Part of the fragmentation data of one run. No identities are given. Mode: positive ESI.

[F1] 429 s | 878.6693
m/z (Th) & INTENSITY % \\
184.0731 & 12 \\
264.2713 & 2 \\
579.5372 & 2 \\
600.5988 & 2 \\
605.5471 & 1 \\
618.6111 & 1 \\
618.6390 & 2 \\
659.5927 & 8 \\
780.6718 & 17 \\
798.6747 & 4 \\
820.6209 & 100 \\
878.6609 & 17 \\

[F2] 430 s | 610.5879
m/z (Th) & INTENSITY % \\
59.0416 & 1 \\
59.0632 & 20 \\
252.2690 & 2 \\
264.2693 & 11 \\
282.2769 & 3 \\
282.2877 & 1 \\
312.2708 & 2 \\
313.2614 & 2 \\
337.2782 & 3 \\
338.2755 & 2 \\
339.2864 & 2 \\
355.0673 & 1 \\
400.9862 & 1 \\
534.5248 & 5 \\
552.5396 & 3 \\
574.5527 & 2 \\
575.4860 & 2 \\
592.5606 & 4 \\
592.5856 & 2 \\
593.4794 & 1 \\
593.5087 & 3 \\
608.6202 & 1 \\
610.5847 & 100 \\

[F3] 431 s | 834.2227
m/z (Th) & INTENSITY % \\
184.0724 & 4 \\
267.0007 & 1 \\
281.0546 & 6 \\
297.0834 & 3 \\
341.0209 & 6 \\
341.0332 & 2 \\
355.0682 & 27 \\
359.0212 & 4 \\
371.1011 & 33 \\
373.0636 & 1 \\
385.2722 & 3 \\
429.0917 & 20 \\
445.1248 & 17 \\
447.0959 & 4 \\
534.5135 & 1 \\
650.5872 & 3 \\
775.6025 & 2 \\
776.5563 & 7 \\
788.6053 & 3 \\
816.7637 & 1 \\
834.2169 & 100 \\

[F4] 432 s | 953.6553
m/z (Th) & INTENSITY % \\
184.0737 & 15 \\
562.5416 & 2 \\
659.6576 & 2 \\
758.5953 & 4 \\
759.6316 & 100 \\
953.6695 & 21 \\

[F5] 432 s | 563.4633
m/z (Th) & INTENSITY % \\
133.0884 & 2 \\
159.0788 & 7 \\
160.0880 & 3 \\
191.1043 & 3 \\
195.1244 & 2 \\
201.0907 & 8 \\
202.0940 & 6 \\
209.1141 & 19 \\
237.1125 & 30 \\
293.1779 & 8 \\
507.4024 & 8 \\
516.7998 & 5 \\
517.4473 & 15 \\
517.4761 & 6 \\
518.4628 & 100 \\
518.4965 & 2 \\
528.4490 & 63 \\
546.4430 & 3 \\
546.4744 & 7 \\

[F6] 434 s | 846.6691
m/z (Th) & INTENSITY % \\
184.0730 & 12 \\
661.5996 & 1 \\
788.6145 & 100 \\
846.6667 & 15 \\

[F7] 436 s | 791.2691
m/z (Th) & INTENSITY % \\
125.0001 & 3 \\
184.0736 & 100 \\
185.0763 & 28 \\
186.0780 & 11 \\
755.6210 & 8 \\
773.6350 & 5 \\

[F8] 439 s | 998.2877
m/z (Th) & INTENSITY % \\
221.0842 & 1 \\
223.0643 & 2 \\
266.9990 & 2 \\
281.0522 & 8 \\
285.0103 & 1 \\
295.1038 & 1 \\
297.0832 & 2 \\
299.0626 & 2 \\
341.0186 & 9 \\
355.0710 & 30 \\
359.0290 & 2 \\
369.1228 & 1 \\
371.1022 & 34 \\
415.0371 & 2 \\
429.0896 & 25 \\
445.1209 & 22 \\
503.1081 & 13 \\
519.1390 & 5 \\
577.1287 & 1 \\
593.1574 & 1 \\
651.1465 & 1 \\
667.1795 & 1 \\
725.1629 & 1 \\
741.1965 & 1 \\
947.2219 & 1 \\
963.2505 & 19 \\
995.0651 & 1 \\
998.2872 & 100 \\

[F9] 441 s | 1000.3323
m/z (Th) & INTENSITY % \\
223.0654 & 7 \\
267.0012 & 9 \\
281.0512 & 26 \\
282.0528 & 10 \\
283.0462 & 8 \\
297.0819 & 7 \\
299.0640 & 10 \\
341.0177 & 25 \\
342.0197 & 10 \\
343.0156 & 12 \\
355.0700 & 86 \\
356.0710 & 41 \\
357.0676 & 42 \\
371.1023 & 93 \\
372.1021 & 40 \\
373.0996 & 52 \\
429.0870 & 55 \\
430.0891 & 33 \\
431.0863 & 42 \\
445.1193 & 47 \\
446.1185 & 28 \\
447.1180 & 37 \\
503.1071 & 19 \\
504.1102 & 15 \\
505.1052 & 25 \\
519.1410 & 9 \\
521.1362 & 9 \\
965.2496 & 100 \\

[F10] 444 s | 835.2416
m/z (Th) & INTENSITY % \\
184.0731 & 5 \\
223.0634 & 15 \\
224.0647 & 6 \\
267.0003 & 12 \\
268.0013 & 6 \\
281.0526 & 22 \\
282.0518 & 13 \\
285.0098 & 4 \\
297.0835 & 10 \\
298.0831 & 6 \\
299.0606 & 7 \\
300.0612 & 4 \\
341.0194 & 29 \\
342.0195 & 19 \\
355.0714 & 100 \\
356.0708 & 78 \\
359.0298 & 6 \\
360.0297 & 4 \\
371.1020 & 100 \\
372.1028 & 87 \\
429.0890 & 40 \\
430.0901 & 48 \\
445.1201 & 55 \\
446.1212 & 65 \\
447.0975 & 6 \\
448.0999 & 6 \\
504.1107 & 4 \\
520.1399 & 4 \\

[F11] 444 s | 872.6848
m/z (Th) & INTENSITY % \\
184.0737 & 12 \\
219.1735 & 4 \\
220.1796 & 2 \\
575.4976 & 1 \\
601.5195 & 1 \\
685.6138 & 2 \\
686.6166 & 1 \\
687.6215 & 12 \\
785.5223 & 1 \\
790.5280 & 1 \\
799.5497 & 1 \\
814.6292 & 100 \\
855.6077 & 2 \\
872.6786 & 41 \\

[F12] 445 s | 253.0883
m/z (Th) & INTENSITY % \\
59.0632 & 36 \\
88.9381 & 4 \\
92.9347 & 2 \\
114.9526 & 4 \\
116.9687 & 73 \\
134.9791 & 6 \\
152.9885 & 5 \\
195.0360 & 100 \\
253.0897 & 12 \\

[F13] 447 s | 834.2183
m/z (Th) & INTENSITY % \\
184.0727 & 4 \\
185.0768 & 1 \\
207.0308 & 1 \\
223.0636 & 5 \\
225.0439 & 1 \\
266.9993 & 4 \\
268.9777 & 1 \\
281.0514 & 9 \\
285.0109 & 1 \\
297.0828 & 4 \\
299.0627 & 3 \\
341.0175 & 7 \\
355.0699 & 37 \\
359.0302 & 1 \\
371.1011 & 40 \\
373.0757 & 1 \\
429.0885 & 15 \\
445.1188 & 17 \\
447.0992 & 3 \\
503.1099 & 1 \\
519.1384 & 1 \\
648.6055 & 1 \\
804.6202 & 1 \\
834.2173 & 100 \\

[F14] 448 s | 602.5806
m/z (Th) & INTENSITY % \\
252.2577 & 2 \\
264.2700 & 36 \\
282.2843 & 8 \\
584.5665 & 11 \\
602.5881 & 100 \\

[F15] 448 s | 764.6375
m/z (Th) & INTENSITY % \\
184.0747 & 1 \\
185.0765 & 1 \\
186.0757 & 1 \\
252.2702 & 1 \\
262.2521 & 2 \\
264.2684 & 17 \\
282.2745 & 1 \\
444.3217 & 1 \\
572.5693 & 1 \\
579.5163 & 1 \\
584.5769 & 10 \\
586.5882 & 2 \\
602.5822 & 5 \\
623.4985 & 2 \\
623.5353 & 1 \\
721.4987 & 1 \\
721.5297 & 1 \\
747.4441 & 1 \\
764.6351 & 100 \\

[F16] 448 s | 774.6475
m/z (Th) & INTENSITY % \\
184.0741 & 19 \\
185.0770 & 3 \\
266.2850 & 1 \\
281.0522 & 1 \\
284.2958 & 1 \\
328.3226 & 1 \\
339.2892 & 2 \\
341.0178 & 1 \\
355.0700 & 2 \\
371.1017 & 2 \\
378.2792 & 1 \\
429.0910 & 1 \\
445.1197 & 1 \\
576.5682 & 3 \\
577.5756 & 1 \\
594.5792 & 34 \\
612.5911 & 53 \\
631.5624 & 1 \\
632.5645 & 2 \\
633.5689 & 15 \\
716.5543 & 2 \\
739.6237 & 2 \\
756.6320 & 2 \\
757.6380 & 2 \\
774.6378 & 100 \\

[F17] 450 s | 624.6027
m/z (Th) & INTENSITY % \\
59.0629 & 19 \\
219.2141 & 1 \\
237.2150 & 1 \\
264.2704 & 3 \\
326.2741 & 1 \\
353.2685 & 15 \\
381.3064 & 1 \\
519.4324 & 1 \\
547.4706 & 7 \\
548.5323 & 6 \\
566.5518 & 2 \\
588.5574 & 1 \\
588.5791 & 1 \\
606.5690 & 3 \\
606.5911 & 2 \\
624.6031 & 100 \\

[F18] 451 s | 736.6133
m/z (Th) & INTENSITY % \\
85.1039 & 1 \\
184.0661 & 2 \\
185.0766 & 3 \\
286.2314 & 5 \\
313.2735 & 36 \\
314.2756 & 34 \\
314.2985 & 2 \\
315.2819 & 24 \\
537.5249 & 25 \\
538.5251 & 44 \\
539.5288 & 100 \\
555.5134 & 2 \\
555.5403 & 10 \\
556.5399 & 33 \\
557.5016 & 2 \\
557.5397 & 62 \\
557.5754 & 2 \\
595.5471 & 6 \\
719.4307 & 3 \\
719.4564 & 6 \\
719.5340 & 3 \\
719.5936 & 9 \\
736.6172 & 60 \\

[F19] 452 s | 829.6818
m/z (Th) & INTENSITY % \\
184.0738 & 53 \\
185.0789 & 6 \\
264.2653 & 8 \\
265.2670 & 3 \\
282.2848 & 3 \\
368.3543 & 3 \\
392.4009 & 2 \\
429.0925 & 3 \\
430.0901 & 3 \\
602.5964 & 4 \\
612.6060 & 3 \\
613.6082 & 3 \\
614.5889 & 19 \\
616.6035 & 2 \\
631.6190 & 3 \\
632.5999 & 36 \\
649.6255 & 2 \\
649.6384 & 2 \\
650.6000 & 6 \\
667.6356 & 5 \\
794.6496 & 100 \\
811.7142 & 2 \\
812.6658 & 49 \\
827.0504 & 4 \\

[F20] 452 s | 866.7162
m/z (Th) & INTENSITY % \\
59.0633 & 4 \\
184.0741 & 3 \\
262.2527 & 1 \\
264.2686 & 3 \\
610.5908 & 5 \\
628.6022 & 16 \\
646.6144 & 2 \\
790.6557 & 35 \\
808.6628 & 10 \\
863.9389 & 1 \\
866.7155 & 100 \\

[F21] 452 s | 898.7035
m/z (Th) & INTENSITY % \\
184.0721 & 11 \\
264.2691 & 3 \\
529.3339 & 1 \\
599.4900 & 2 \\
599.5245 & 2 \\
601.5270 & 2 \\
610.5681 & 1 \\
610.5930 & 3 \\
628.5768 & 2 \\
628.6003 & 6 \\
713.6373 & 3 \\
790.6294 & 2 \\
790.6575 & 5 \\
790.6889 & 2 \\
840.6456 & 100 \\
880.6659 & 2 \\
898.7087 & 30 \\

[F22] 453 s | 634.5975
m/z (Th) & INTENSITY % \\
117.0702 & 3 \\
119.0899 & 3 \\
121.0994 & 2 \\
131.0843 & 2 \\
133.0857 & 4 \\
133.1013 & 2 \\
135.1205 & 2 \\
145.1039 & 2 \\
151.0960 & 2 \\
175.1487 & 2 \\
185.1302 & 4 \\
189.1678 & 5 \\
199.1464 & 3 \\
203.1790 & 5 \\
239.1525 & 18 \\
269.2243 & 12 \\
287.2338 & 15 \\
313.2717 & 100 \\
337.2741 & 6 \\
339.2968 & 3 \\
361.2713 & 12 \\
361.2890 & 3 \\
379.2949 & 3 \\
554.4545 & 2 \\
599.4948 & 17 \\
599.5208 & 5 \\
617.4816 & 2 \\
617.5119 & 28 \\

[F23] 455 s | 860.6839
m/z (Th) & INTENSITY % \\
184.0737 & 12 \\
675.6193 & 3 \\
801.6744 & 1 \\
802.6293 & 100 \\
830.6455 & 6 \\
860.6782 & 36 \\

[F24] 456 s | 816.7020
m/z (Th) & INTENSITY % \\
59.0630 & 2 \\
184.0732 & 4 \\
185.0762 & 1 \\
186.0792 & 1 \\
307.2984 & 1 \\
578.5874 & 5 \\
589.5534 & 8 \\
596.5968 & 13 \\
631.5657 & 1 \\
758.6119 & 16 \\
814.0753 & 1 \\
816.6994 & 100 \\

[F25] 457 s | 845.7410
m/z (Th) & INTENSITY % \\
184.0730 & 20 \\
253.0885 & 2 \\
648.6218 & 2 \\
659.5952 & 6 \\
660.5983 & 57 \\
661.6140 & 1 \\
665.6302 & 3 \\
666.6292 & 4 \\
683.6328 & 4 \\
787.6669 & 100 \\
828.6837 & 4 \\

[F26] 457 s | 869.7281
m/z (Th) & INTENSITY % \\
59.0638 & 3 \\
184.0737 & 17 \\
185.0706 & 2 \\
195.0315 & 5 \\
207.9996 & 18 \\
208.9965 & 3 \\
253.0903 & 15 \\
264.2692 & 2 \\
626.5951 & 2 \\
631.6140 & 3 \\
642.5830 & 4 \\
660.5662 & 2 \\
662.5815 & 2 \\
662.6188 & 8 \\
684.5943 & 34 \\
750.5704 & 14 \\
782.5674 & 7 \\
791.6606 & 3 \\
792.6616 & 3 \\
793.6664 & 20 \\
809.6512 & 100 \\
810.6617 & 2 \\
811.6135 & 16 \\
811.6729 & 14 \\
813.6854 & 5 \\
834.6831 & 2 \\
866.7754 & 4 \\
866.8750 & 3 \\

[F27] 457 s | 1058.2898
m/z (Th) & INTENSITY % \\
221.0832 & 10 \\
267.0014 & 6 \\
281.0470 & 6 \\
341.0209 & 33 \\
355.0706 & 100 \\
371.1039 & 53 \\
400.9919 & 15 \\
415.0243 & 41 \\
429.0835 & 88 \\
445.1081 & 15 \\
445.1375 & 9 \\
460.9556 & 16 \\
474.9878 & 6 \\
489.0464 & 34 \\
489.0652 & 8 \\
503.1107 & 22 \\
563.0724 & 52 \\
577.1335 & 16 \\
637.0682 & 7 \\
637.0948 & 23 \\
653.0989 & 17 \\
711.1202 & 14 \\
727.1318 & 12 \\
727.1759 & 8 \\
785.1063 & 8 \\
801.1609 & 15 \\
1021.2524 & 12 \\
1023.2299 & 59 \\

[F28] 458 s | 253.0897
m/z (Th) & INTENSITY % \\
59.0637 & 40 \\
88.9372 & 4 \\
114.9520 & 5 \\
116.9681 & 83 \\
134.9803 & 8 \\
152.9908 & 6 \\
195.0364 & 100 \\

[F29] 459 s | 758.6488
m/z (Th) & INTENSITY % \\
266.2803 & 1 \\
284.2953 & 5 \\
302.3096 & 1 \\
307.2980 & 2 \\
312.3269 & 3 \\
490.3342 & 1 \\
560.5646 & 3 \\
560.5779 & 2 \\
578.5816 & 56 \\
589.5496 & 11 \\
589.5826 & 1 \\
596.5947 & 100 \\
740.6271 & 2 \\
758.6396 & 78 \\

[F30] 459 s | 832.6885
m/z (Th) & INTENSITY % \\
124.9999 & 1 \\
184.0754 & 33 \\
263.2523 & 1 \\
264.2673 & 2 \\
612.6044 & 16 \\
615.5895 & 2 \\
630.5986 & 2 \\
630.6202 & 6 \\
634.6151 & 2 \\
647.5984 & 47 \\
652.6533 & 6 \\
670.6450 & 4 \\
730.5895 & 3 \\
736.5794 & 3 \\
772.5143 & 13 \\
774.6324 & 100 \\
795.6759 & 8 \\
797.6421 & 18 \\
803.1249 & 14 \\
813.6888 & 19 \\
815.6713 & 3 \\
829.9985 & 5 \\

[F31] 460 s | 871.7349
m/z (Th) & INTENSITY % \\
184.0738 & 18 \\
795.6721 & 1 \\
813.6815 & 100 \\
871.7365 & 11 \\

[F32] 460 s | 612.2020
m/z (Th) & INTENSITY % \\
147.0649 & 4 \\
221.0863 & 21 \\
222.0862 & 6 \\
223.0836 & 9 \\
266.9970 & 14 \\
267.9991 & 5 \\
268.9961 & 15 \\
281.0521 & 15 \\
282.0510 & 9 \\
283.0524 & 15 \\
285.0099 & 4 \\
287.0049 & 6 \\
313.2729 & 4 \\
314.2764 & 4 \\
328.9648 & 4 \\
338.2764 & 5 \\
355.0697 & 62 \\
356.0716 & 37 \\
357.0667 & 100 \\
371.0960 & 4 \\
373.0990 & 4 \\
400.9859 & 7 \\
402.9820 & 13 \\
416.0387 & 4 \\
417.0366 & 10 \\
491.0568 & 7 \\
576.5043 & 12 \\
579.1257 & 6 \\

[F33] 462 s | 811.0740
m/z (Th) & INTENSITY % \\
266.2865 & 2 \\
284.2959 & 5 \\
302.3064 & 1 \\
612.6028 & 4 \\
626.5886 & 1 \\
627.5872 & 8 \\
630.6164 & 71 \\
648.6274 & 100 \\
751.5780 & 12 \\
792.6634 & 6 \\

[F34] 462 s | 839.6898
m/z (Th) & INTENSITY % \\
124.9999 & 1 \\
184.0735 & 16 \\
627.5856 & 1 \\
630.6241 & 4 \\
634.5950 & 1 \\
640.5791 & 3 \\
641.6127 & 2 \\
654.5430 & 1 \\
654.5639 & 1 \\
656.5513 & 2 \\
656.6309 & 4 \\
659.5852 & 1 \\
659.6255 & 4 \\
659.6396 & 1 \\
779.5852 & 1 \\
779.6023 & 2 \\
780.5704 & 6 \\
780.6160 & 2 \\
781.5838 & 3 \\
821.6639 & 9 \\
821.7043 & 2 \\
836.9674 & 1 \\
839.6859 & 100 \\

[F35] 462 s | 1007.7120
m/z (Th) & INTENSITY % \\
184.0738 & 13 \\
795.6712 & 1 \\
813.6822 & 100 \\
1007.7084 & 17 \\

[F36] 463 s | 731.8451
m/z (Th) & INTENSITY % \\
95.0869 & 1 \\
121.1015 & 2 \\
135.1168 & 3 \\
149.1328 & 2 \\
247.2423 & 2 \\
248.2458 & 2 \\
265.2531 & 4 \\
266.2567 & 3 \\
294.3159 & 7 \\
295.3192 & 7 \\
307.2998 & 9 \\
308.3024 & 11 \\
309.2988 & 2 \\
338.2097 & 1 \\
339.2893 & 100 \\
340.2932 & 100 \\
392.2927 & 73 \\
393.2963 & 74 \\
449.3214 & 1 \\
462.2966 & 10 \\
463.3010 & 13 \\
466.3286 & 3 \\
467.3300 & 4 \\
572.5486 & 3 \\
589.5544 & 7 \\
590.5576 & 74 \\
713.5662 & 12 \\
729.2305 & 4 \\

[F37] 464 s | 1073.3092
m/z (Th) & INTENSITY % \\
221.0837 & 1 \\
266.9990 & 2 \\
281.0508 & 6 \\
282.0518 & 2 \\
297.0827 & 1 \\
299.0619 & 1 \\
341.0178 & 6 \\
342.0188 & 3 \\
355.0700 & 22 \\
356.0709 & 12 \\
359.0289 & 1 \\
371.1012 & 20 \\
372.1021 & 11 \\
415.0373 & 1 \\
429.0881 & 13 \\
430.0898 & 9 \\
445.1194 & 13 \\
446.1204 & 10 \\
503.1061 & 5 \\
504.1070 & 5 \\
519.1383 & 2 \\
520.1353 & 2 \\
577.1245 & 1 \\
578.1269 & 2 \\
1022.2355 & 2 \\
1038.2678 & 21 \\
1069.8583 & 1 \\
1073.3042 & 100 \\

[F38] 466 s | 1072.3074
m/z (Th) & INTENSITY % \\
221.0845 & 1 \\
223.0645 & 1 \\
266.9984 & 1 \\
281.0512 & 4 \\
297.0819 & 1 \\
299.0627 & 1 \\
341.0176 & 4 \\
355.0692 & 18 \\
359.0283 & 1 \\
371.1005 & 18 \\
415.0372 & 1 \\
429.0880 & 12 \\
445.1190 & 12 \\
503.1081 & 5 \\
519.1383 & 2 \\
577.1252 & 1 \\
799.1782 & 1 \\
815.2214 & 1 \\
1021.2438 & 1 \\
1037.2678 & 13 \\
1068.8550 & 1 \\
1072.3055 & 100 \\

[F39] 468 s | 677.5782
m/z (Th) & INTENSITY % \\
59.0636 & 15 \\
147.1147 & 1 \\
379.2710 & 1 \\
379.2930 & 8 \\
380.2865 & 15 \\
600.5093 & 5 \\
660.5002 & 1 \\
660.5228 & 2 \\
660.5386 & 3 \\
677.5735 & 100 \\

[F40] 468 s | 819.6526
m/z (Th) & INTENSITY % \\
184.0741 & 11 \\
185.0761 & 4 \\
186.0784 & 2 \\
264.2706 & 2 \\
265.2729 & 1 \\
592.5972 & 1 \\
602.5856 & 2 \\
603.5901 & 2 \\
604.5945 & 5 \\
620.5969 & 2 \\
621.6003 & 2 \\
622.6036 & 6 \\
634.5871 & 2 \\
636.6342 & 1 \\
640.6111 & 1 \\
760.6289 & 1 \\
761.5857 & 1 \\
782.6467 & 1 \\
783.6447 & 1 \\
783.6713 & 1 \\
784.6555 & 23 \\
802.6685 & 10 \\
819.6555 & 100 \\

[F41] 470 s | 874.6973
m/z (Th) & INTENSITY % \\
184.0745 & 11 \\
689.6361 & 1 \\
815.6957 & 1 \\
816.6481 & 100 \\
874.6995 & 16 \\

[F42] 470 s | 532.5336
m/z (Th) & INTENSITY % \\
89.0617 & 14 \\
133.0907 & 4 \\
151.0966 & 100 \\
347.3219 & 3 \\
515.3314 & 27 \\

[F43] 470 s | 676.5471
m/z (Th) & INTENSITY % \\
177.1652 & 2 \\
261.2171 & 6 \\
263.2400 & 2 \\
377.2636 & 9 \\
379.2825 & 24 \\
381.3022 & 18 \\
405.3037 & 4 \\
407.3152 & 6 \\
571.4714 & 29 \\
599.4915 & 3 \\
599.5182 & 1 \\
659.5236 & 16 \\
659.5668 & 5 \\
676.5464 & 100 \\

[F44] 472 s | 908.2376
m/z (Th) & INTENSITY % \\
223.0634 & 2 \\
266.9994 & 3 \\
281.0511 & 7 \\
285.0109 & 1 \\
297.0829 & 3 \\
299.0629 & 2 \\
341.0180 & 8 \\
355.0705 & 27 \\
359.0269 & 2 \\
371.1014 & 30 \\
415.0368 & 1 \\
429.0871 & 16 \\
445.1199 & 20 \\
447.0972 & 1 \\
503.1080 & 3 \\
519.1395 & 4 \\
521.1182 & 1 \\
908.2361 & 100 \\

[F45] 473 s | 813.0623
m/z (Th) & INTENSITY % \\
252.2670 & 1 \\
253.2715 & 1 \\
264.2685 & 14 \\
265.2722 & 13 \\
266.2747 & 4 \\
282.2779 & 2 \\
283.2826 & 1 \\
602.6125 & 2 \\
612.6050 & 2 \\
613.6088 & 4 \\
614.6129 & 13 \\
616.6295 & 2 \\
630.6146 & 6 \\
631.6194 & 12 \\
632.6227 & 37 \\
649.6317 & 1 \\
650.6342 & 5 \\
753.5930 & 2 \\
792.6678 & 2 \\
794.6750 & 100 \\

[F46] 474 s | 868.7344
m/z (Th) & INTENSITY % \\
59.0635 & 10 \\
184.0734 & 41 \\
264.2684 & 12 \\
600.6061 & 2 \\
612.6048 & 12 \\
630.6160 & 46 \\
648.6252 & 7 \\
792.6673 & 100 \\
810.6774 & 27 \\
865.9267 & 5 \\

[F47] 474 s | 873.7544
m/z (Th) & INTENSITY % \\
184.0734 & 14 \\
687.6265 & 2 \\
688.6280 & 40 \\
813.6769 & 1 \\
815.6932 & 100 \\
873.7431 & 15 \\

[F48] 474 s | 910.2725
m/z (Th) & INTENSITY % \\
223.0626 & 11 \\
266.9995 & 11 \\
281.0502 & 27 \\
282.0517 & 9 \\
283.0481 & 10 \\
297.0854 & 11 \\
299.0681 & 13 \\
341.0174 & 28 \\
342.0164 & 14 \\
343.0142 & 18 \\
355.0701 & 98 \\
356.0709 & 43 \\
357.0682 & 56 \\
371.1011 & 100 \\
372.1023 & 46 \\
373.0982 & 59 \\
429.0876 & 40 \\
430.0860 & 23 \\
431.0865 & 37 \\
445.1176 & 60 \\
446.1224 & 35 \\
447.1166 & 59 \\
505.1074 & 8 \\
519.1495 & 5 \\
520.1412 & 6 \\
521.1362 & 14 \\
523.1208 & 5 \\
792.6696 & 4 \\

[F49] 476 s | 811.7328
m/z (Th) & INTENSITY % \\
252.2686 & 2 \\
253.2716 & 1 \\
264.2688 & 16 \\
265.2723 & 12 \\
282.2793 & 3 \\
283.2826 & 2 \\
601.6092 & 4 \\
612.6063 & 4 \\
613.6105 & 21 \\
615.6244 & 4 \\
630.6171 & 13 \\
631.6202 & 56 \\
648.6299 & 2 \\
649.6315 & 9 \\
791.1197 & 2 \\
792.6704 & 3 \\
793.6709 & 100 \\

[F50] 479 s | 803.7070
m/z (Th) & INTENSITY % \\
184.0735 & 31 \\
185.0767 & 8 \\
186.0792 & 3 \\
195.0353 & 2 \\
266.2838 & 1 \\
284.2947 & 2 \\
285.3020 & 1 \\
356.3545 & 1 \\
357.3565 & 2 \\
604.6077 & 1 \\
605.6032 & 4 \\
606.6038 & 1 \\
622.6124 & 12 \\
623.6149 & 69 \\
640.6218 & 19 \\
641.6257 & 100 \\
659.5996 & 1 \\
660.5974 & 1 \\
662.6082 & 5 \\
768.6579 & 4 \\
785.6736 & 3 \\
786.6641 & 3 \\
801.0748 & 1 \\

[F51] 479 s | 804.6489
m/z (Th) & INTENSITY % \\
124.9969 & 2 \\
184.0733 & 43 \\
185.0779 & 10 \\
186.0768 & 4 \\
195.0364 & 4 \\
284.2986 & 2 \\
285.3004 & 3 \\
356.3469 & 4 \\
604.6135 & 2 \\
605.6107 & 2 \\
606.6091 & 3 \\
619.5610 & 2 \\
622.6131 & 14 \\
623.6140 & 33 \\
624.6171 & 62 \\
640.6251 & 11 \\
641.6238 & 37 \\
642.6288 & 100 \\
661.6097 & 14 \\
663.6083 & 5 \\
786.6786 & 3 \\
802.0956 & 3 \\

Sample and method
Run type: pooled QC
Method: positive ion mode
Study: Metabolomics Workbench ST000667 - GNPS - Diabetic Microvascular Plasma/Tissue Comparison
